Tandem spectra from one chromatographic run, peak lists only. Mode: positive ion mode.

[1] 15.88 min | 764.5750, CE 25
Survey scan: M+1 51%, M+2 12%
# mass;Intensity
102.128;999

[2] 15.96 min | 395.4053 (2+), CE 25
# mass;Intensity
395.406;999
386.892;807
387.394;261
97.480;115
337.849;82
97.487;52
732.739;51
522.598;51
123.092;36
195.589;30

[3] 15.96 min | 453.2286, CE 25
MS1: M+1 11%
# mass;Intensity
102.128;999
425.897;32
139.999;30
148.155;29
288.217;28
125.852;28
350.005;28
105.082;28

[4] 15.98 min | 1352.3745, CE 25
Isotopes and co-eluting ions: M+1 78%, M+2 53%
# mass;Intensity
239.095;999
299.062;953
355.070;802
359.029;594
225.043;555
167.056;444
221.085;298
356.071;289
429.089;288
149.045;279

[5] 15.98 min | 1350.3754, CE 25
# mass;Intensity
299.062;999
355.070;943
239.095;932
359.029;671
225.043;528
167.056;393
429.089;382
221.085;277
91.058;236
285.010;230

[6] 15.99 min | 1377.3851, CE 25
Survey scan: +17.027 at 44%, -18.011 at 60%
# mass;Intensity
230.113;999
703.350;839
1323.535;752
853.701;748
229.926;648
85.941;616
83.085;565
215.064;552

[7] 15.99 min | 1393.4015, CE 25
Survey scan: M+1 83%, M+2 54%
# mass;Intensity
1334.691;999
1242.759;983
676.924;933
620.187;854
214.855;840
310.229;827
337.303;724

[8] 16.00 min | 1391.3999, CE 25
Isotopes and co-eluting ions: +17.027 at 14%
# mass;Intensity
578.713;999
91.006;508
80.023;472
759.602;429
517.174;428
540.596;399

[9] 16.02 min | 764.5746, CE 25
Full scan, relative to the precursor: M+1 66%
# mass;Intensity
102.128;999

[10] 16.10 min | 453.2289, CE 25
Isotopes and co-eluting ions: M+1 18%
# mass;Intensity
102.128;999
363.329;21

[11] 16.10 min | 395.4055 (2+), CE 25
# mass;Intensity
395.406;999
386.892;972
387.394;255
97.483;140
337.850;128
522.594;54
732.737;30
372.877;28
358.364;25
338.350;25

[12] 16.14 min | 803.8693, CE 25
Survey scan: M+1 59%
# mass;Intensity
803.870;999
282.279;275
522.598;208

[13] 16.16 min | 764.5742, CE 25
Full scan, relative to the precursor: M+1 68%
# mass;Intensity
102.128;999
578.812;26
578.732;21

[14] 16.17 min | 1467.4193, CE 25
# mass;Intensity
274.969;999
256.957;335
462.154;297
595.735;286
165.014;280
1003.848;268
92.099;252
303.987;247
242.961;243
706.704;242

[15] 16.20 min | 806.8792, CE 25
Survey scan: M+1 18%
# mass;Intensity
806.880;999
283.283;152
524.603;106
282.279;81
284.287;78
523.598;66
525.607;40
285.290;22
800.499;17
631.621;17

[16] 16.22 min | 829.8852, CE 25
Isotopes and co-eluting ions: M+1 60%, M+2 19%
# mass;Intensity
829.885;999
308.295;249
522.598;198
570.548;116
523.473;39
225.221;12
95.086;11
272.297;8
109.102;8
85.101;6

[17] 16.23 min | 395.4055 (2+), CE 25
# mass;Intensity
395.406;999
386.892;987
387.395;252
97.483;119
337.850;67
733.748;41
732.751;32
222.356;30
123.092;30
596.004;26

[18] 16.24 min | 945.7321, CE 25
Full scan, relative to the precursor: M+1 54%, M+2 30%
# mass;Intensity
945.725;999
578.995;434
102.128;336
195.205;203
877.716;180
346.315;170
75.097;170
593.859;165
288.882;156
892.392;156

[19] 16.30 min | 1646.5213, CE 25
# mass;Intensity
835.758;999
834.754;991
592.530;126
570.548;87
593.534;78
92.862;51
92.751;51
571.551;44
545.456;42
836.759;32

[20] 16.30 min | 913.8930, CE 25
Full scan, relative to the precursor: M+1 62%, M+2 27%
# mass;Intensity
102.128;999
85.102;75

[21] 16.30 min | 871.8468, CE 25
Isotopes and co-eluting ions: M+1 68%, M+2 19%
# mass;Intensity
466.486;999
621.486;361
164.066;321
361.256;319
108.004;314
274.779;309
166.144;302
430.900;301

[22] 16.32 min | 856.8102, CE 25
# mass;Intensity
573.477;999
481.464;560
109.102;521
83.086;517
591.497;509
802.710;478
602.505;469
268.164;451
151.121;419
113.870;399

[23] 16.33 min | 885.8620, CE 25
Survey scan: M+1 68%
# mass;Intensity
80.949;999
827.710;690
809.619;88
166.960;67

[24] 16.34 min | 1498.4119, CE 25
# mass;Intensity
299.062;999
239.095;992
355.070;848
359.029;628
225.043;574
167.056;404
429.089;315
221.085;276
91.058;243
285.010;215

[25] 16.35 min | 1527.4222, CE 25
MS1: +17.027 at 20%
# mass;Intensity
97.483;999
230.414;145
215.312;113
184.714;106
79.515;98
485.217;97
127.022;91
87.257;90
98.009;86

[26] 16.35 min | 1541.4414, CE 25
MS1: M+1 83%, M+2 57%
# mass;Intensity
97.482;999
339.899;308
92.951;275
118.858;275
785.590;263
180.462;256
820.076;253
626.809;244
202.976;242
430.661;235

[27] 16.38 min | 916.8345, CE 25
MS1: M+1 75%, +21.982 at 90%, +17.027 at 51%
# mass;Intensity
184.074;999
101.867;491
634.548;363
214.179;218
197.896;200

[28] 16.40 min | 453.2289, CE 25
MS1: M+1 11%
# mass;Intensity
102.128;999
89.060;20

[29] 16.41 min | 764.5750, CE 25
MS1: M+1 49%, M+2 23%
# mass;Intensity
102.128;999
746.770;40

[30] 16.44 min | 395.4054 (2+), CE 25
# mass;Intensity
386.892;999
395.406;900
387.393;291
337.850;107
732.747;60
579.013;58
522.598;47
97.483;33
358.363;28
301.061;25

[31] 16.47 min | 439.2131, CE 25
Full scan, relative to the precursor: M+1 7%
# mass;Intensity
102.128;999
88.113;378
89.060;88
145.412;63
331.503;59
172.695;56

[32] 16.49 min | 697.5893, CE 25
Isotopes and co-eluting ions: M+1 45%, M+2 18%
# mass;Intensity
697.588;999
329.245;313
577.512;85
620.722;66
447.143;64
479.472;59
140.941;54
120.990;53

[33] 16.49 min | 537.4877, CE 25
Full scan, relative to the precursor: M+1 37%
# mass;Intensity
537.487;999
85.102;561
95.086;445
81.071;407
109.101;320
131.015;122
507.259;108

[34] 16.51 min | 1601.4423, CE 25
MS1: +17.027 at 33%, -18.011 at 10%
# mass;Intensity
97.482;999
230.452;143
525.945;113
462.536;108
1480.137;106
213.372;101
164.549;95
549.980;91
361.895;90
284.191;88

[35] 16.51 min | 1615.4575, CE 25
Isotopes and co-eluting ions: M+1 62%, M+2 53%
# mass;Intensity
97.480;999
230.394;330
949.483;326
1086.579;275
256.135;259
118.775;230
80.095;228
91.491;216
146.646;208

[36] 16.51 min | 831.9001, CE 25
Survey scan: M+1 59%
# mass;Intensity
831.901;999
310.310;279
522.598;219
548.615;6

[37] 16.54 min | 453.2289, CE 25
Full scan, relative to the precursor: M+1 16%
# mass;Intensity
102.128;999
97.484;68

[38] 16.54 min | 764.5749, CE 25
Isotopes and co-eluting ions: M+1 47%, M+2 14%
# mass;Intensity
102.128;999

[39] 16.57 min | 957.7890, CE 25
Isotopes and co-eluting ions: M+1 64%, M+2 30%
# mass;Intensity
957.788;999
675.534;49
673.517;45
627.534;37
653.550;32
95.086;27
701.551;26
651.534;21
353.246;20
605.553;19

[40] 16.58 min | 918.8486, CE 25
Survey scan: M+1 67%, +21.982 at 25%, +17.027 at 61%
# mass;Intensity
81.070;999
184.073;897
85.102;705
552.507;693
444.080;588

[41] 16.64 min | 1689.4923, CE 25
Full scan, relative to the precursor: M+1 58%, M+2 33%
# mass;Intensity
856.746;999
855.742;914
882.764;678
881.756;640
829.726;230
97.480;225
830.726;185
599.499;144
573.488;110
577.519;76

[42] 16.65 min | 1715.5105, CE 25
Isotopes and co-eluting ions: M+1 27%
# mass;Intensity
882.761;999
881.756;897
855.744;532
856.745;500
97.480;220
908.767;193
907.761;158
97.487;87
599.496;77
625.513;70

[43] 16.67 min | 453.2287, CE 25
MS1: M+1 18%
# mass;Intensity
102.128;999
97.479;34
97.485;25

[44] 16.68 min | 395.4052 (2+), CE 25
# mass;Intensity
386.892;999
395.406;894
387.395;287
337.851;103
732.742;46
97.482;46
522.599;45
358.363;41
372.871;34
123.092;33

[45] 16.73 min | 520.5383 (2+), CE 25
# mass;Intensity
520.539;999
512.025;635
499.018;401
512.526;244
499.520;152
282.316;150
758.759;126
379.884;87
97.486;50
337.849;50

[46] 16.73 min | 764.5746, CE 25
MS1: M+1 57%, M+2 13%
# mass;Intensity
102.128;999

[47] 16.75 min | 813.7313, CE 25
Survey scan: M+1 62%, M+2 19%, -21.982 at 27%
# mass;Intensity
813.731;999
85.102;24
184.074;12
537.529;8
509.500;7
557.487;6
563.544;6
559.506;6

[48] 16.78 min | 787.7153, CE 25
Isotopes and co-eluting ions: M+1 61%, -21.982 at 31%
# mass;Intensity
787.714;999
184.073;204
96.105;31
749.693;28
571.872;25
185.789;22

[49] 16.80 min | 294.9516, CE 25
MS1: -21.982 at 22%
# mass;Intensity
294.952;999
133.093;120
137.060;111
230.015;102

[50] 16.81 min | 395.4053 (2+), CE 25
# mass;Intensity
395.406;999
386.892;893
387.394;268
337.851;89
338.352;51
97.484;44
522.598;41
360.378;35
732.744;32
217.195;30

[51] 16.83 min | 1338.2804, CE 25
# mass;Intensity
681.637;999
680.633;951
312.289;370
313.294;94
681.758;28

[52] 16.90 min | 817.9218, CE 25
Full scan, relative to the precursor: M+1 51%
# mass;Intensity
817.922;999
548.614;770
522.598;268
296.331;183
90.880;68

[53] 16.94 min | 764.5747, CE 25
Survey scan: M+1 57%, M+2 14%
# mass;Intensity
102.128;999

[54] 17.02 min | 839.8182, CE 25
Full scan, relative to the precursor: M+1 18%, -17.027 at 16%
# mass;Intensity
85.102;999
566.549;695
565.545;584
579.033;373
564.542;339
539.532;331
86.105;296
540.538;272
651.474;271
578.957;265

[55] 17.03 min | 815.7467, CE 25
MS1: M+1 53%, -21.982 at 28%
# mass;Intensity
815.747;999
537.524;21
85.102;17
559.507;10
184.074;8
203.941;8

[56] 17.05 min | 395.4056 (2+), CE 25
# mass;Intensity
395.406;999
386.892;986
387.393;291
97.485;94
97.479;56
732.740;53
337.850;43
522.600;38
358.364;32
483.287;27

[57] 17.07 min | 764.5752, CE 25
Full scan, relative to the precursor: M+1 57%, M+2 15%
# mass;Intensity
102.128;999
97.483;55

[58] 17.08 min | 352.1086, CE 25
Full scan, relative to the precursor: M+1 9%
# mass;Intensity
102.128;999
97.483;76
265.198;46
139.410;46

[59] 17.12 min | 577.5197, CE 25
# mass;Intensity
577.516;999
85.102;765
83.086;351
95.086;328
97.102;254
109.102;226
81.071;206
111.117;119
123.117;116
239.237;114

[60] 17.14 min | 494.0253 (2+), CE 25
# mass;Intensity
282.316;999
472.504;739
705.736;440
473.006;304
327.374;258
660.675;217
353.371;195
565.638;156
141.102;137
494.026;131

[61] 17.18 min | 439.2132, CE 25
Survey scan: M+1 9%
# mass;Intensity
102.128;999
88.113;455
133.087;45
133.051;36

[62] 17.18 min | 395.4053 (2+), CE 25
# mass;Intensity
386.892;999
395.406;929
387.394;326
337.850;114
579.007;68
522.592;61
732.737;52
97.485;47
84.360;40
76.564;36

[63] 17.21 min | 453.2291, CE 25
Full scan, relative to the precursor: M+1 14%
# mass;Intensity
102.128;999
97.480;43

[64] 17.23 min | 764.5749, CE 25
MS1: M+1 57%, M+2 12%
# mass;Intensity
102.128;999

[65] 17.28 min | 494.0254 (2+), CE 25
# mass;Intensity
472.505;999
282.316;969
705.735;535
327.374;293
660.675;273
473.006;261
565.639;201
353.371;198
494.025;176
141.103;155

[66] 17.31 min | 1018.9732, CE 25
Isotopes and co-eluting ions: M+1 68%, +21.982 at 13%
# mass;Intensity
102.128;999
85.102;74

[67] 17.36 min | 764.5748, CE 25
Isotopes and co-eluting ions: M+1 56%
# mass;Intensity
102.128;999
230.123;20

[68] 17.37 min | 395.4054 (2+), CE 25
# mass;Intensity
395.406;999
386.892;976
387.394;271
97.483;199
337.850;132
522.593;58
732.746;55
123.092;47
351.866;45
464.206;36

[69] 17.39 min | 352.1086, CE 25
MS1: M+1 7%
# mass;Intensity
102.128;999
172.988;33
113.898;31

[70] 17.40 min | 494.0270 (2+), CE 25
# mass;Intensity
282.316;999
472.505;891
705.735;524
473.006;289
327.373;289
353.372;236
660.678;229
565.639;208
494.023;173
141.102;138

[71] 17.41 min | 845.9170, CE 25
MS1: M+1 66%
# mass;Intensity
845.916;999
324.326;666
93.991;59
548.615;21
93.985;15

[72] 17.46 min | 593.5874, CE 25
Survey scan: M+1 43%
# mass;Intensity
85.102;999
593.585;545
99.117;142
113.133;62
83.086;61
97.102;53
95.086;48
109.102;37
141.164;36
81.071;34

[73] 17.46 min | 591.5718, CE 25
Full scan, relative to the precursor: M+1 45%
# mass;Intensity
85.102;999
97.102;252
591.567;240
99.118;154

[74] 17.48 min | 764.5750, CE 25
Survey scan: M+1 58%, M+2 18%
# mass;Intensity
102.128;999

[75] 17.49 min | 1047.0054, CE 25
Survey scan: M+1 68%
# mass;Intensity
102.128;999
85.102;85

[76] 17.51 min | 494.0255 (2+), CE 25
# mass;Intensity
282.316;999
472.505;963
705.736;653
473.007;320
660.676;285
327.374;266
353.371;239
565.641;187
141.103;170
494.025;167

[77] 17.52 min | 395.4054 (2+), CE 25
# mass;Intensity
395.406;999
386.892;838
387.393;241
97.485;72
97.479;70
351.866;67
522.601;57
785.945;47
337.849;44
147.630;38

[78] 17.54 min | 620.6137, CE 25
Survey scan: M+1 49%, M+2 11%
# mass;Intensity
620.613;999
155.155;6
155.145;5
147.095;5

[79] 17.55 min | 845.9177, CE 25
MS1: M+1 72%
# mass;Intensity
845.916;999
324.326;515
93.991;49
335.958;21
318.154;20
91.958;18
137.993;18

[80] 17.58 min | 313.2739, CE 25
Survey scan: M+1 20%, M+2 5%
# mass;Intensity
313.271;999
95.086;498
271.228;416
97.102;329
109.101;304
81.071;253
83.086;230
123.117;226
147.934;202
125.134;197

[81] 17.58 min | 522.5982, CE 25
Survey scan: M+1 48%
# mass;Intensity
522.598;999
184.074;31
363.935;15
268.822;13

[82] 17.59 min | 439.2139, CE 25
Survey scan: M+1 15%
# mass;Intensity
102.128;999
88.113;384
97.484;80
212.303;43
310.340;42
96.691;35

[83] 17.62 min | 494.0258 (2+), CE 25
# mass;Intensity
282.316;999
472.505;896
705.736;465
473.006;380
660.677;291
327.372;287
353.371;209
565.641;201
494.026;198
141.102;151

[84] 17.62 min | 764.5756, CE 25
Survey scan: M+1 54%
# mass;Intensity
102.128;999

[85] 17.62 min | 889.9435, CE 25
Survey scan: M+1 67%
# mass;Intensity
889.943;999
368.353;353
340.321;222
98.883;57
548.614;25
98.876;15

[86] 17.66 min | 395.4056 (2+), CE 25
# mass;Intensity
395.405;999
386.892;868
387.395;240
578.935;119
97.482;58
337.850;57
386.843;56
487.850;41
488.936;40
75.737;40

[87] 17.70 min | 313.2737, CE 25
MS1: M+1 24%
# mass;Intensity
313.273;999
271.226;380
109.102;290
95.086;258
85.102;207
83.116;184
123.117;172
81.071;171
282.145;164
127.112;162

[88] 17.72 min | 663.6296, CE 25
# mass;Intensity
495.266;999
551.330;645
607.393;267
439.203;226
663.626;224
95.086;63
578.965;60
85.102;47
81.070;39
109.102;38

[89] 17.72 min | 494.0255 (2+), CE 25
# mass;Intensity
282.316;999
472.504;926
705.733;500
327.374;304
660.678;282
473.005;242
353.370;223
565.638;177
141.102;173
706.733;159

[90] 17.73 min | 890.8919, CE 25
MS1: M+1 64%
# mass;Intensity
890.889;999
311.294;681
606.620;320
98.988;57
98.982;30
83.086;26
754.864;26
475.730;23
347.658;23
495.702;22

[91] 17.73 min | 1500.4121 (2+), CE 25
# mass;Intensity
239.095;999
355.070;910
299.062;890
225.043;519
359.029;435
167.056;422
356.071;331
91.058;305
429.088;268
285.010;253

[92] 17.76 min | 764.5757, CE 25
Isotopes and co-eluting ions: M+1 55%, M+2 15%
# mass;Intensity
102.128;999

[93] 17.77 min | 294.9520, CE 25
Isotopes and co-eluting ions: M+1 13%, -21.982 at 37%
# mass;Intensity
294.952;999
277.216;371
95.086;206
182.851;158

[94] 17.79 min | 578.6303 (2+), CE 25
# mass;Intensity
578.629;999
97.485;82
97.478;53
871.194;30
230.196;28
565.640;28
591.617;28
466.353;26
97.309;25
582.722;24

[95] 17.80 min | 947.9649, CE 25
# mass;Intensity
947.964;999
91.016;12
497.869;11
176.175;10
164.129;9
81.000;9

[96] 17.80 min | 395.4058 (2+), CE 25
# mass;Intensity
395.405;999
386.893;793
387.393;250
578.721;92
337.850;85
578.799;85
97.484;73
97.479;53
80.901;53
83.043;52

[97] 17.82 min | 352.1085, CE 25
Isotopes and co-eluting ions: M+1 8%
# mass;Intensity
102.128;999
97.482;259
230.289;35

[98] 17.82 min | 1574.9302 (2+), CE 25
# mass;Intensity
239.095;999
355.070;859
299.062;814
225.043;551
359.028;522
167.055;398
91.058;367
356.070;296
429.088;291
240.095;276

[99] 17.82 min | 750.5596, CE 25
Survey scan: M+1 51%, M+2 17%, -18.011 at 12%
# mass;Intensity
88.113;999
229.893;34
315.691;30
524.432;28
405.698;28
390.813;24

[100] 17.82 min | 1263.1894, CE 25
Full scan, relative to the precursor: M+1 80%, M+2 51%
# mass;Intensity
81.071;999
578.992;798
95.086;712
713.701;664
578.899;650
109.101;513
163.148;447
149.132;439
189.164;415
121.101;379

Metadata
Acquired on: Thermo Q Exactive Orbitrap
This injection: run type: pooled QC; method: positive ion mode; sample source: Renal cancer cells (RCC4) Factor Value[Ion; chromatography: Reversed phase; ACQUITY UPLC CSH C18 (150 x 2.1mm,1.7um); material: Renal cancer cells (RCC4)
Title: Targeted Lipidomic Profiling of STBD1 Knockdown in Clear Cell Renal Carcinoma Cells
